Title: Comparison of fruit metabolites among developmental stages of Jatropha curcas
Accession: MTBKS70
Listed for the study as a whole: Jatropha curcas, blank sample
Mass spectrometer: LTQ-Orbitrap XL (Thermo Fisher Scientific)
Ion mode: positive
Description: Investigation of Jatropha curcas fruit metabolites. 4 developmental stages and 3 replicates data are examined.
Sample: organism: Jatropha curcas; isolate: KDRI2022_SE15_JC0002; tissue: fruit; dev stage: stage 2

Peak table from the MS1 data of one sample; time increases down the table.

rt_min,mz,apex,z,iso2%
12.60,352.055,3.2e5,2,-
12.60,180.087,2.0e5,-,-
12.60,203.139,1.6e5,-,-
12.60,352.112,1.4e5,-,-
12.60,593.219,8.1e4,-,-
12.63,371.037,4.2e5,1,9
12.63,464.176,1.4e5,1,-
12.63,519.092,1.3e5,-,-
12.63,1016.204,9.2e4,2,-
12.63,858.153,8.0e4,-,-
12.63,1142.490,6.4e4,2,-
12.66,186.076,3.1e5,1,-
12.66,204.087,2.7e5,1,-
12.66,859.136,1.3e5,-,-
12.66,239.103,1.2e5,-,-
12.66,697.083,9.7e4,1,-
12.66,571.177,9.7e4,-,-
12.66,1353.263,8.6e4,-,-
12.66,290.171,7.8e4,-,-
12.66,1024.190,6.9e4,2,-
12.66,350.117,6.9e4,-,-
12.69,703.112,2.7e5,-,-
12.69,689.114,2.2e5,-,-
12.69,1021.189,2.0e5,1,-
12.69,1014.257,1.7e5,1,13
12.69,850.167,1.6e5,1,21
12.69,526.078,1.3e5,2,-
12.69,692.115,1.3e5,1,-
12.69,685.132,6.7e4,-,-
12.69,350.097,6.5e4,-,-
12.72,616.173,5.2e5,1,-
12.72,189.123,2.9e5,-,-
12.72,274.176,2.0e5,-,-
12.72,269.088,1.9e5,-,-
12.72,948.247,1.7e5,1,-
12.72,285.096,1.5e5,-,-
12.72,272.160,1.4e5,-,-
12.72,137.046,1.4e5,-,-
12.72,778.226,1.1e5,-,-
12.72,521.197,1.1e5,-,-
12.72,253.118,8.9e4,-,-
12.72,251.106,6.6e4,-,-
12.75,487.165,4.3e5,1,-
12.75,649.218,4.0e5,1,-
12.75,378.139,2.1e5,1,-
12.75,512.161,2.1e5,-,-
12.75,503.103,2.1e5,1,-
12.75,811.271,1.8e5,1,-
12.75,657.187,1.6e5,1,-
12.75,376.124,1.3e5,-,-
12.75,819.240,1.1e5,1,-
12.75,844.235,1.1e5,1,-
12.75,973.324,1.0e5,1,-
12.75,1006.288,9.9e4,-,-
12.75,1346.332,9.8e4,1,-
12.75,477.124,8.9e4,-,-
12.75,827.209,8.5e4,-,-
12.75,289.092,7.8e4,-,-
12.75,385.170,6.5e4,-,-
12.78,687.138,7.1e5,1,6
12.78,684.129,2.5e5,2,-
12.78,149.081,1.8e5,-,-
12.78,258.145,1.5e5,-,-
12.78,850.669,1.4e5,2,-
12.78,510.103,9.8e4,-,-
12.78,704.115,8.9e4,-,-
12.78,941.355,8.9e4,-,-
12.78,131.070,8.6e4,-,-
12.78,690.117,8.3e4,1,-
12.78,171.027,8.1e4,-,-
12.78,692.617,7.6e4,-,-
12.78,676.141,7.4e4,1,-
12.81,252.109,5.0e5,-,-
12.81,518.092,3.0e5,2,-
12.81,618.166,2.6e5,-,-
12.81,360.041,1.6e5,-,-
12.81,344.066,1.2e5,-,-
12.81,215.536,1.1e5,-,-
12.81,356.067,1.0e5,-,-
12.84,200.128,5.7e5,1,-
12.84,357.039,3.0e5,-,-
12.84,206.531,2.6e5,2,-
12.84,638.150,1.3e5,1,-
12.84,808.171,1.1e5,1,-
12.84,348.176,9.9e4,-,-
12.84,448.240,7.8e4,-,-
12.84,318.166,6.5e4,-,-
12.87,214.517,1.8e5,-,-
12.87,416.870,1.3e5,-,-
12.87,276.155,1.2e5,-,-
12.87,593.219,1.0e5,-,-
12.87,198.542,1.0e5,-,-
12.87,431.058,1.0e5,-,-
12.87,383.145,9.5e4,-,-
12.87,235.185,8.2e4,-,-
12.87,284.134,6.5e4,-,-
12.90,449.224,2.4e5,1,-
12.90,323.069,2.3e5,2,-
12.90,194.631,6.8e4,-,-
12.90,114.055,6.6e4,-,-
12.94,491.198,3.0e5,1,-
12.94,549.251,8.2e4,-,-
12.94,209.024,8.0e4,-,-
12.94,270.155,7.7e4,-,-
12.97,306.166,2.6e5,-,-
12.97,516.741,2.3e5,-,-
12.97,516.491,2.2e5,2,-
12.97,688.319,1.1e5,-,-
12.97,361.208,1.0e5,-,-
12.97,503.282,9.6e4,-,-
12.97,141.959,7.1e4,-,-
12.97,242.102,7.0e4,-,-
13.00,203.139,2.6e5,-,-
13.00,188.092,1.4e5,-,-
13.00,347.192,1.2e5,-,-
13.00,227.035,8.1e4,-,-
13.03,204.027,2.7e5,-,-
13.03,176.032,2.0e5,-,-
13.03,188.121,1.8e5,-,-
13.03,389.203,1.7e5,1,-
13.03,279.101,1.7e5,-,-
13.03,250.050,1.6e5,-,-
13.03,182.985,8.1e4,-,-
13.03,196.154,7.6e4,-,-
13.03,361.172,6.6e4,-,-
13.06,818.412,2.4e5,2,-
13.06,269.081,1.5e5,-,-
13.06,151.096,1.2e5,-,-
13.06,223.058,1.2e5,-,-
13.06,333.177,9.3e4,-,-
13.06,329.050,7.0e4,-,-
13.09,512.161,1.5e5,1,-
13.09,551.351,1.3e5,2,-
13.09,195.063,9.4e4,-,-
13.13,314.144,6.8e5,1,-
13.13,290.171,5.4e5,1,-
13.13,297.118,2.4e5,-,-
13.13,135.065,2.0e5,-,-
13.13,205.113,1.8e5,-,-
13.13,214.118,9.5e4,-,-
13.13,367.081,8.9e4,-,-
13.13,317.182,6.7e4,-,-
13.16,149.081,1.4e5,-,-
13.16,328.160,1.2e5,-,-
13.16,419.213,6.6e4,-,-
13.19,538.127,6.2e5,1,10
13.19,449.069,2.4e5,1,-
13.19,298.149,1.7e5,-,-
13.19,461.224,1.1e5,-,-
13.19,279.050,8.9e4,-,-
13.19,941.355,8.4e4,1,-
13.22,166.121,5.0e5,2,-
13.22,689.114,4.7e5,1,-
13.22,355.063,3.1e5,-,-
13.22,297.061,2.5e5,1,-
13.22,449.224,2.4e5,1,-
13.22,371.037,2.3e5,-,-
13.22,206.102,1.7e5,-,-
13.22,153.018,1.4e5,-,-
13.22,647.145,1.4e5,1,-
13.22,331.234,1.4e5,-,-
13.22,976.452,1.3e5,2,-
13.22,188.115,1.2e5,2,-
13.22,687.137,1.2e5,1,-
13.22,347.192,1.2e5,-,-
13.22,214.517,1.1e5,-,-
13.22,303.145,1.1e5,-,-
13.22,190.050,1.0e5,-,-
13.22,215.536,9.9e4,-,-
13.22,431.058,8.6e4,-,-
13.22,629.135,8.1e4,-,-
13.22,375.128,7.6e4,-,-
13.22,190.144,6.5e4,-,-
13.25,403.045,5.9e5,1,-
13.25,146.081,3.8e5,-,-
13.25,159.076,3.3e5,-,-
13.25,206.531,2.2e5,-,-
13.25,171.029,2.2e5,-,-
13.25,352.055,2.0e5,2,-
13.25,227.044,1.3e5,-,-
13.25,537.103,1.2e5,-,-
13.25,153.017,9.1e4,-,-
13.25,360.041,8.1e4,-,-
13.25,518.092,7.7e4,-,-
13.25,152.057,7.5e4,-,-
13.29,276.155,1.2e5,-,-
13.29,348.176,1.0e5,-,-
13.32,334.161,1.5e5,-,-
13.32,331.197,1.5e5,-,-
13.32,147.594,1.2e5,-,-
13.32,357.039,1.2e5,-,-
13.32,294.181,8.5e4,-,-
13.32,124.591,6.5e4,-,-
13.35,346.197,5.6e5,1,-
13.35,124.039,1.4e5,-,-
13.35,578.266,9.2e4,1,-
13.38,212.092,5.6e5,1,-
13.42,161.081,2.7e5,-,-
13.42,181.126,1.4e5,-,-
13.42,143.070,1.2e5,-,-
